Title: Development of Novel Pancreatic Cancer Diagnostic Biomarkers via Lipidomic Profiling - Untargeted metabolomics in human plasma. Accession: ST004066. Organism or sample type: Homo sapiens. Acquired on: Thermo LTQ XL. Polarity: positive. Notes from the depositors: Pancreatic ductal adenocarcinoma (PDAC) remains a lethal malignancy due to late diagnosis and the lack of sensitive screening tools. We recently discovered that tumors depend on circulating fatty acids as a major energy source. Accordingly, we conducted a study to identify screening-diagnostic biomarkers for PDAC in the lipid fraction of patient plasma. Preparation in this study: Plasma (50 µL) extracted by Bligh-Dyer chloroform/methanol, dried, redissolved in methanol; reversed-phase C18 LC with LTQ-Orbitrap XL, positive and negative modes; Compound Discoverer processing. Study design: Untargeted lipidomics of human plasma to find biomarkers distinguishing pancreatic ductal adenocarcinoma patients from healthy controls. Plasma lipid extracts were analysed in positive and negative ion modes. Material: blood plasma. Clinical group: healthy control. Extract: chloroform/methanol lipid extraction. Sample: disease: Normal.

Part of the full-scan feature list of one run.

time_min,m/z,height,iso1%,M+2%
6.71,281.171,2.2e5,-,-
6.72,209.051,2.6e5,-,-
6.73,429.371,2.4e5,-,-
6.73,195.035,2.0e5,-,-
6.84,281.171,2.7e5,-,-
6.86,452.480,2.9e5,-,-
6.87,784.582,1.5e6,47,-
6.90,810.597,6.4e5,-,-
6.90,369.350,1.4e6,-,-
6.91,742.572,7.6e5,59,-
6.92,61.064,3.3e6,-,-
6.94,768.587,9.3e5,51,-
6.96,279.158,6.1e6,17,-
6.96,301.140,2.3e6,16,-
6.96,259.189,1.8e6,-,-
6.96,205.085,1.1e6,-,-
6.96,391.282,5.3e5,-,-
6.97,149.023,1.0e6,-,-
6.97,272.294,4.8e5,-,-
6.97,281.171,4.3e5,-,-
6.98,199.168,3.2e5,-,-
7.02,731.604,4.3e5,46,-
7.04,834.597,1.5e5,-,-
7.11,760.583,1.1e6,45,12
7.15,260.192,1.0e5,-,-
7.22,810.597,5.2e5,47,-
7.28,185.092,1.7e5,-,-
7.32,83.046,2.4e5,-,-
7.35,786.598,8.3e5,50,-
7.50,135.101,3.1e5,-,-
7.50,302.143,3.1e5,-,-
7.50,272.294,3.0e5,-,-
7.50,195.035,2.9e5,-,-
7.62,812.614,5.4e5,-,-
7.68,480.512,2.3e6,36,-
7.77,258.278,1.7e6,-,-
7.77,391.283,6.6e5,-,-
7.77,199.168,4.2e5,-,-
7.77,279.158,9.6e6,17,-
7.77,259.189,2.7e6,15,-
7.77,205.085,1.9e6,-,-
7.77,287.220,4.0e5,-,-
7.86,270.315,4.5e6,20,-
7.91,759.636,4.0e5,-,-
8.04,788.614,4.2e5,-,-
8.25,287.313,2.9e6,-,-
8.30,286.309,1.4e7,-,-
8.35,260.193,4.2e5,-,-
8.35,564.460,6.3e5,-,-
8.36,279.158,9.5e6,-,-
8.37,391.283,7.4e5,-,-
8.40,199.168,4.6e5,-,-
8.67,509.546,8.8e5,-,-
8.69,122.125,4.7e5,-,-
8.71,508.543,2.8e6,-,-
8.80,122.125,4.8e5,-,-
8.88,281.171,1.2e6,-,-
8.89,302.143,9.9e5,-,-
8.92,301.140,6.0e6,-,-
8.92,309.202,4.7e5,-,-
8.96,463.446,7.3e6,26,-
9.00,122.125,5.3e5,-,-
9.04,813.682,4.6e5,-,-
9.19,135.101,3.8e5,-,-
9.21,287.301,7.0e5,-,-
9.42,287.312,8.3e5,-,-
9.53,199.168,4.2e5,-,-
9.55,122.125,4.9e5,-,-
9.89,122.125,4.4e5,-,-
10.03,536.574,1.4e6,-,-
10.03,287.312,1.0e6,-,-
10.18,205.085,2.0e6,-,-
10.18,280.161,1.7e6,-,-
10.18,83.046,4.7e5,-,-
10.20,287.301,8.8e5,-,-
10.36,258.278,2.6e6,-,-
10.42,199.168,3.6e5,-,-
10.51,122.125,4.3e5,-,-
10.59,185.092,4.1e5,-,-
10.69,199.169,3.8e5,-,-
10.80,413.265,4.4e5,-,-
10.80,287.301,7.8e5,-,-
10.80,185.092,4.1e5,-,-
10.92,122.125,4.5e5,-,-
11.08,149.023,1.7e6,-,-
11.10,185.092,4.0e5,-,-
11.38,287.301,8.3e5,-,-
11.55,413.265,4.0e5,-,-
11.74,287.313,6.0e5,-,-
11.80,185.092,3.5e5,-,-
11.81,209.051,8.7e5,-,-
11.81,122.125,4.8e5,-,-
11.87,199.169,4.3e5,-,-
11.97,413.265,4.4e5,-,-
11.98,287.312,7.2e5,-,-
12.18,185.092,3.7e5,-,-
12.46,122.125,4.6e5,-,-
12.46,260.193,3.1e5,-,-
12.64,367.335,1.1e6,-,-
12.64,369.350,4.3e5,-,-
12.89,413.265,4.4e5,-,-
13.24,533.524,1.8e6,-,-
13.26,534.528,5.9e5,-,-
13.55,143.045,3.1e5,-,-
13.56,304.247,3.1e5,-,-
13.79,143.045,3.2e5,-,-
13.93,122.125,4.6e5,-,-
14.04,304.247,3.6e5,-,-
14.16,143.045,3.1e5,-,-
14.25,122.125,4.4e5,-,-
14.55,391.283,7.9e5,-,-
14.65,304.247,3.6e5,-,-
14.80,413.265,5.4e5,-,-
14.80,122.125,3.8e5,-,-
15.06,260.193,3.3e5,-,-
15.06,325.309,3.1e5,-,-
15.14,122.125,4.3e5,-,-
15.40,369.350,5.8e5,-,-
16.05,304.247,3.5e5,-,-
16.26,413.265,5.4e5,-,-
16.30,304.247,3.8e5,-,-
16.50,304.248,3.3e5,-,-
16.65,281.171,1.9e6,-,-
16.65,309.203,8.6e5,-,-
16.77,301.140,1.1e7,-,-
16.89,466.533,7.9e5,-,-
16.97,199.168,3.5e5,-,-
17.07,185.092,5.1e5,-,-
17.15,302.143,1.8e6,-,-
17.30,195.035,5.5e5,-,-
17.51,157.083,8.7e5,-,-
17.52,226.951,2.4e6,-,-
17.52,90.976,2.3e6,-,-
17.52,158.963,2.3e6,-,-
17.53,83.046,3.7e6,-,-
17.53,118.122,6.6e5,-,-
17.67,189.096,3.1e7,10,15
17.68,205.074,2.7e7,7,-
17.68,145.017,2.1e7,-,-
17.68,129.039,6.9e6,-,-
17.68,161.065,6.2e6,-,-
17.68,191.022,4.7e6,-,-
17.68,259.021,2.9e6,-,-
17.68,177.043,2.4e6,-,-
17.68,303.077,1.6e6,-,-
17.68,274.974,1.6e6,-,-
18.02,121.122,4.0e7,-,-
18.08,316.308,8.0e5,-,-
18.29,121.122,4.3e7,-,-
18.55,62.068,5.8e5,-,-
18.82,260.193,5.1e5,-,-
18.93,260.193,5.1e5,-,-
18.96,121.122,4.1e7,-,-
18.98,260.192,5.1e5,-,-
19.17,121.122,4.3e7,-,-
19.56,121.122,4.7e7,-,-
19.68,121.122,4.0e7,-,-
19.78,121.122,4.6e7,-,-
19.79,260.193,6.0e5,-,-
19.88,260.193,6.3e5,-,-
